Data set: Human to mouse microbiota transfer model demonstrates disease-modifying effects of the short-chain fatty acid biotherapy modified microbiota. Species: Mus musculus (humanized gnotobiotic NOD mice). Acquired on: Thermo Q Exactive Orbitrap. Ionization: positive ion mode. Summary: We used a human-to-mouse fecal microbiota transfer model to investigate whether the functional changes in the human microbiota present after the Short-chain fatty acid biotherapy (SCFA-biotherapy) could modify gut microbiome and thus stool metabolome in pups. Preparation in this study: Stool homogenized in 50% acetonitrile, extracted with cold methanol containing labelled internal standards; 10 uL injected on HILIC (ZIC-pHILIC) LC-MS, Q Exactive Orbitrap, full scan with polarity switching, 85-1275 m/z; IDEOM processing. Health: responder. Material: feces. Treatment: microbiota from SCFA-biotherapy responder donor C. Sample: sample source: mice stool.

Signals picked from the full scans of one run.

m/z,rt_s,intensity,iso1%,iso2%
285.125,458,1.8e6,-,-
207.114,458,1.8e6,-,-
398.233,458,1.7e6,-,-
276.089,458,1.7e6,-,-
234.113,458,1.7e6,-,-
247.108,458,1.7e6,-,-
388.160,458,1.6e6,-,-
290.139,458,1.6e6,-,-
244.138,458,1.6e6,-,-
251.139,458,1.6e6,-,-
376.141,458,1.6e6,-,-
320.113,458,1.5e6,-,-
277.155,458,1.5e6,-,-
381.166,458,1.5e6,-,-
432.333,458,1.4e6,-,-
316.119,458,1.4e6,-,-
389.171,458,1.3e6,-,-
378.119,458,1.3e6,-,-
248.128,458,1.3e6,-,-
274.275,458,1.3e6,-,-
227.140,458,1.3e6,-,-
375.155,458,1.3e6,-,-
253.155,458,1.3e6,-,-
264.145,458,1.2e6,-,-
380.220,458,1.2e6,-,-
364.188,458,1.0e6,-,-
406.150,458,9.9e5,-,-
334.239,459,4.0e6,-,-
329.115,459,3.6e6,-,-
294.133,459,3.6e6,-,-
354.154,459,3.5e6,-,-
639.325,459,3.4e6,-,-
337.177,459,3.1e6,-,-
313.118,459,3.1e6,-,-
209.093,459,3.1e6,-,-
184.109,459,3.0e6,-,-
254.139,459,2.9e6,-,-
220.098,459,2.9e6,-,-
278.102,459,2.6e6,-,-
336.144,459,2.6e6,-,-
321.218,459,2.6e6,-,-
264.123,459,2.5e6,-,-
188.129,459,2.3e6,-,-
266.139,459,2.3e6,-,-
405.166,459,2.1e6,-,-
347.161,459,2.1e6,-,-
276.123,459,2.1e6,-,-
314.160,459,2.0e6,-,-
309.207,459,1.9e6,-,-
246.113,459,1.9e6,-,-
541.267,459,1.9e6,-,-
200.140,459,1.9e6,-,-
304.119,459,1.6e6,-,-
368.113,459,1.6e6,-,-
351.192,459,1.6e6,-,-
218.082,459,1.6e6,-,-
339.192,459,1.5e6,-,-
433.198,459,1.5e6,-,-
383.182,459,1.4e6,-,-
335.182,459,1.4e6,-,-
318.134,459,1.3e6,-,-
332.114,459,1.3e6,-,-
317.151,459,1.3e6,-,-
377.136,459,1.2e6,-,-
275.139,459,1.2e6,-,-
127.087,459,1.2e6,-,-
249.124,459,1.1e6,-,-
403.152,459,1.1e6,-,-
193.098,459,1.1e6,-,-
429.145,460,4.7e6,-,-
443.162,460,4.4e6,-,-
174.113,460,3.7e6,-,-
314.123,460,3.6e6,-,-
336.229,460,3.2e6,-,-
252.123,460,2.8e6,-,-
343.130,460,2.5e6,-,-
353.171,460,2.4e6,-,-
309.180,460,2.4e6,-,-
306.149,460,2.3e6,-,-
316.139,460,2.3e6,-,-
216.103,460,2.2e6,-,-
243.098,460,2.2e6,-,-
332.171,460,2.0e6,-,-
549.292,460,2.0e6,-,-
368.134,460,1.8e6,-,-
261.124,460,1.8e6,-,-
244.098,460,1.8e6,-,-
464.204,460,1.8e6,-,-
423.178,460,1.6e6,-,-
330.118,460,1.6e6,-,-
444.214,460,1.4e6,-,-
384.166,460,1.3e6,-,-
306.098,460,1.3e6,-,-
272.126,460,1.2e6,-,-
373.142,460,1.1e6,-,-
393.168,460,1.1e6,-,-
615.283,460,5.0e6,-,-
325.139,460,4.9e6,-,-
341.170,460,4.7e6,-,-
327.154,460,4.4e6,-,-
